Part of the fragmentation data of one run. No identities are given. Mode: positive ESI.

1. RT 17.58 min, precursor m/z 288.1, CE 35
95.3=0.444
112.2=1.000
138.2=0.450
145.1=0.025
177.1=0.957
270.2=0.472

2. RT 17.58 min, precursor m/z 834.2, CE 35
332.1=0.069
333.3=0.069
347.1=1.000
348.1=0.646
509.0=0.240
509.8=0.380
671.1=0.093
671.9=0.415
752.4=0.135
802.5=0.131

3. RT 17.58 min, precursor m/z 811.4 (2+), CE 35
666.2=0.134
680.3=0.553
722.7=0.095
736.9=1.000
788.2=0.156
788.9=0.060
793.7=0.074
1066.5=0.069
1164.4=0.066
1165.5=0.155

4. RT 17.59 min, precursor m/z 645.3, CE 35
285.1=0.205
288.3=0.141
436.1=0.133
469.2=0.192
580.3=0.291
580.9=0.241
623.7=0.178
625.5=0.618
627.2=1.000
634.9=0.512

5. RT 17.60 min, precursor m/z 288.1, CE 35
95.2=0.431
112.2=1.000
138.2=0.409
145.2=0.022
177.1=0.873
270.1=0.494

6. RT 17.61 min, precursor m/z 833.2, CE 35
332.1=0.090
347.1=1.000
509.0=0.415
670.8=0.229

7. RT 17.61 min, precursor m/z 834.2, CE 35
332.1=0.152
333.2=0.111
347.2=1.000
348.1=0.888
509.1=0.304
510.0=0.500
671.0=0.165
671.8=0.401
695.8=0.098
794.0=0.092

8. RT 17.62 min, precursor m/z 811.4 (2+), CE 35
666.3=0.185
680.2=0.535
681.1=0.164
723.0=0.161
736.8=1.000
737.5=0.411
788.5=0.246
1164.5=0.071
1165.5=0.178
1222.6=0.076

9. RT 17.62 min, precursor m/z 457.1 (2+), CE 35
359.2=0.029
439.1=1.000

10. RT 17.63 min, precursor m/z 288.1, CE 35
95.3=0.456
112.2=1.000
138.2=0.441
177.1=0.986
270.2=0.508

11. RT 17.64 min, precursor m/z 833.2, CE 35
332.1=0.113
347.1=1.000
448.4=0.031
480.3=0.039
509.0=0.392
670.9=0.293
694.9=0.021
807.2=0.026
809.7=0.025

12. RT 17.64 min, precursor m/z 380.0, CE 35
311.9=1.000

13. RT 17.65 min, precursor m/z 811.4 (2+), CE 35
666.7=0.111
680.2=0.509
681.0=0.130
722.8=0.153
736.8=1.000
737.5=0.266
788.3=0.165
793.8=0.087
1164.5=0.090
1165.5=0.189

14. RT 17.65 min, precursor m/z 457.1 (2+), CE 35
359.2=0.032
439.1=1.000

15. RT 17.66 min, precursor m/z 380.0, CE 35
312.0=1.000

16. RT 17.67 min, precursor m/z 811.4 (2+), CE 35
666.2=0.136
680.2=0.586
680.9=0.128
722.7=0.152
736.7=1.000
737.4=0.270
788.5=0.235
793.4=0.099
1165.5=0.182
1222.5=0.099

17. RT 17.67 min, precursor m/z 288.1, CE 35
95.2=0.466
112.2=1.000
138.3=0.418
145.2=0.021
177.2=0.946
270.1=0.482
278.9=0.026

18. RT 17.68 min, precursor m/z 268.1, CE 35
222.1=1.000
250.0=0.743

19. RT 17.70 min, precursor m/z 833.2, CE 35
332.1=0.240
347.1=1.000
509.0=0.737
642.5=0.112
671.0=0.245
693.5=0.100
768.8=0.159
804.0=0.157
809.7=0.154
814.9=0.271

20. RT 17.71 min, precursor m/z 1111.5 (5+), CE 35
612.1=0.152
1083.3=0.145
1311.7=0.226
1318.7=0.151
1343.2=0.245
1356.8=0.193
1360.5=0.282
1361.2=0.909
1445.1=1.000
1478.2=0.409

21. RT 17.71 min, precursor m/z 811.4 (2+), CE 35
666.3=0.135
680.2=0.368
681.0=0.109
722.9=0.153
736.9=1.000
788.5=0.204
1066.5=0.060
1164.5=0.072
1165.5=0.135
1222.6=0.058

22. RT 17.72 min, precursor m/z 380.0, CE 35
312.0=1.000

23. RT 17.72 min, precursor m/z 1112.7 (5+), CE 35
612.1=0.187
1083.6=0.212
1312.0=0.246
1329.3=0.198
1361.2=0.972
1361.9=0.686
1445.1=0.281
1445.8=1.000
1478.5=0.366
1479.3=0.234

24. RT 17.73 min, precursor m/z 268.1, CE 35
222.1=1.000
249.9=0.743

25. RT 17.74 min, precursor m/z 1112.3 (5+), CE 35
1085.6=0.158
1311.8=0.234
1318.9=0.229
1328.9=0.202
1356.8=0.176
1361.1=1.000
1445.3=0.917
1446.0=0.265
1478.3=0.299
1898.7=0.131

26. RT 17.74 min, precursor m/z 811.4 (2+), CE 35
666.1=0.160
680.2=0.544
680.9=0.144
722.8=0.132
736.7=1.000
737.5=0.314
788.4=0.239
1164.6=0.116
1165.6=0.157
1222.6=0.105

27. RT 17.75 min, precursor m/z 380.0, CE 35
312.0=1.000

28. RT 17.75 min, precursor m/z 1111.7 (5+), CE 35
611.9=0.133
1008.6=0.120
1328.8=0.140
1353.9=0.159
1356.3=0.321
1360.7=0.940
1439.0=0.138
1444.9=1.000
1477.8=0.300
1898.7=0.141

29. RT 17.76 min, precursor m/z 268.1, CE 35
222.1=1.000
249.9=0.676

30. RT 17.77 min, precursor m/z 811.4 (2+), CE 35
666.5=0.135
680.2=0.488
681.0=0.114
722.8=0.129
736.9=1.000
788.2=0.128
793.6=0.067
1066.5=0.067
1164.5=0.067
1165.5=0.129

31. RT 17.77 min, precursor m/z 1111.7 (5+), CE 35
1083.3=0.255
1311.8=0.143
1318.4=0.189
1356.7=0.133
1361.1=1.000
1439.3=0.200
1445.1=0.675
1445.8=0.165
1478.2=0.273
1898.7=0.188

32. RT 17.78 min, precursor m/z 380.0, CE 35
311.9=1.000

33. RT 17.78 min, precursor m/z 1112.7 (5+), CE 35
612.1=0.147
1311.6=0.109
1325.0=0.107
1343.7=0.128
1354.4=0.123
1357.0=0.159
1361.4=0.679
1445.7=1.000
1446.6=0.186
1478.6=0.282

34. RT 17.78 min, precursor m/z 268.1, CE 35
222.1=1.000
240.0=0.040
250.0=0.739

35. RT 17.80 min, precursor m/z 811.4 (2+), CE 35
666.5=0.116
680.2=0.484
680.9=0.120
722.7=0.120
736.7=1.000
737.4=0.234
788.3=0.142
793.6=0.119
1164.6=0.099
1165.6=0.182

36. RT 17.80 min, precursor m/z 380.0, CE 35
311.9=1.000

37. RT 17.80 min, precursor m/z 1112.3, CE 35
505.0=0.546
611.9=0.573
612.5=0.636
812.0=0.401
1009.6=0.421
1068.7=0.378
1080.1=0.414
1083.5=1.000
1085.8=0.660
1089.0=0.679

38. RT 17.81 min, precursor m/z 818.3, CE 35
379.0=0.182
573.0=0.170
666.0=0.239
679.8=0.415
736.2=0.861
744.3=0.248
777.7=0.396
786.3=1.000
786.9=0.306
801.2=0.294

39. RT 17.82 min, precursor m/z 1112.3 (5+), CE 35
1083.6=0.194
1311.5=0.121
1312.5=0.138
1318.6=0.197
1356.7=0.155
1361.4=1.000
1445.2=0.753
1446.0=0.381
1478.7=0.249
1899.1=0.144

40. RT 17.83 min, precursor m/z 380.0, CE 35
312.0=1.000

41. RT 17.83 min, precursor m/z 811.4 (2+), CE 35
666.2=0.125
680.2=0.560
680.9=0.156
722.7=0.138
736.7=1.000
737.4=0.423
788.5=0.229
793.5=0.120
1066.5=0.104
1165.5=0.182

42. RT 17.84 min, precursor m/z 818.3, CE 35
379.1=0.364
572.8=0.283
665.8=0.242
679.9=0.818
722.4=0.275
736.3=0.984
777.8=0.466
786.3=1.000
787.0=0.239
800.8=0.287

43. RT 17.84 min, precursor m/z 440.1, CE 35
422.1=1.000
423.1=0.120

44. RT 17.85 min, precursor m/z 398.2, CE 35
200.9=0.243
219.1=0.587
258.5=0.356
293.7=0.246
294.4=0.178
295.0=1.000
352.7=0.176
362.0=0.215
380.2=0.259
388.6=0.170

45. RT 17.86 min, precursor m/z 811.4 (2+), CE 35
666.5=0.172
680.2=0.520
681.0=0.158
722.9=0.194
736.8=1.000
737.4=0.292
788.5=0.279
794.0=0.100
1164.7=0.119
1165.5=0.159

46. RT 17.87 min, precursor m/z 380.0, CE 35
311.4=0.072
312.0=1.000

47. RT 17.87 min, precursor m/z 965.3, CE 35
859.5=0.335
910.4=0.468
921.7=0.320
928.1=0.332
929.0=0.376
943.7=0.265
947.5=1.000
949.7=0.366
953.0=0.508
953.8=0.286

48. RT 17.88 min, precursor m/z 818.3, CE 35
379.1=0.330
665.9=0.329
680.1=0.676
722.4=0.259
736.3=0.893
744.6=0.280
777.7=0.525
786.3=1.000
787.0=0.465
800.7=0.290

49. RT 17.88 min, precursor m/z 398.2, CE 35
163.0=0.120
183.2=0.152
201.0=0.290
219.0=0.617
258.6=0.384
277.0=0.108
294.4=0.144
295.1=1.000
312.8=0.133
380.3=0.200

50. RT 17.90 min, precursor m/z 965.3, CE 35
879.2=0.281
889.1=0.278
928.2=0.337
934.0=0.491
939.7=0.307
941.6=0.472
944.5=0.361
947.2=0.712
947.9=0.269
950.0=1.000

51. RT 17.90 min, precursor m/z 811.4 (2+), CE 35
666.5=0.137
680.2=0.494
680.9=0.090
723.0=0.112
736.7=1.000
737.4=0.274
788.5=0.212
1164.6=0.085
1165.6=0.191
1222.5=0.079

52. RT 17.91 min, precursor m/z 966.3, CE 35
462.3=0.186
573.4=0.095
803.1=0.171
874.3=0.281
879.2=0.236
917.8=0.133
924.1=0.108
948.8=0.816
950.7=0.949
953.6=1.000

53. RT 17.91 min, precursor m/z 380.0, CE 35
311.9=1.000

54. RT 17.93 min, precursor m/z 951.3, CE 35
852.8=0.671
872.1=0.456
885.3=0.587
897.0=0.728
910.9=0.814
914.3=0.845
921.3=0.744
928.0=0.495
930.1=1.000
939.1=0.610

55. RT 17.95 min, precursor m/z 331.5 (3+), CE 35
306.3=0.094
316.1=0.521
322.3=0.173
396.8=0.090
424.1=0.078
424.8=0.030
438.4=0.109
447.4=0.261
461.4=1.000
475.4=0.225

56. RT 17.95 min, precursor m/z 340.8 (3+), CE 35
325.6=0.187
331.6=0.072
396.7=0.025
402.9=0.035
438.1=0.061
438.8=0.025
447.4=0.033
452.3=0.076
461.4=1.000
475.4=0.120

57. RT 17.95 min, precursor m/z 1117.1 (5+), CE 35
626.1=0.111
1094.6=0.168
1318.5=0.144
1335.6=0.120
1343.2=0.111
1363.7=0.143
1367.9=1.000
1439.5=0.126
1445.4=0.747
1478.2=0.385

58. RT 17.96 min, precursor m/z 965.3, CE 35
496.8=0.291
700.4=0.383
807.1=0.410
902.9=0.653
905.5=0.896
924.9=0.413
943.6=1.000
947.8=0.471
949.2=0.483
952.8=0.683

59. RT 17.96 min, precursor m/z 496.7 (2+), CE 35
410.4=0.100
415.7=0.039
424.4=1.000
433.2=0.024
438.3=0.992
447.2=0.357
447.9=0.127
473.8=0.179
482.7=0.039
487.7=0.076

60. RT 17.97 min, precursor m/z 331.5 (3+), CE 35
306.4=0.074
315.6=0.176
316.4=0.312
322.4=0.225
396.9=0.095
424.1=0.091
438.4=0.083
447.5=0.282
461.3=1.000
475.4=0.272

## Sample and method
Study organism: Spinacia oleracea
MS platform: LTQ-FT (Thermo Fisher Scientific)
Sample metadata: organism: Spinacia oleracea; cultivar: Kurohaminstarland; tissue: leaf
Dataset: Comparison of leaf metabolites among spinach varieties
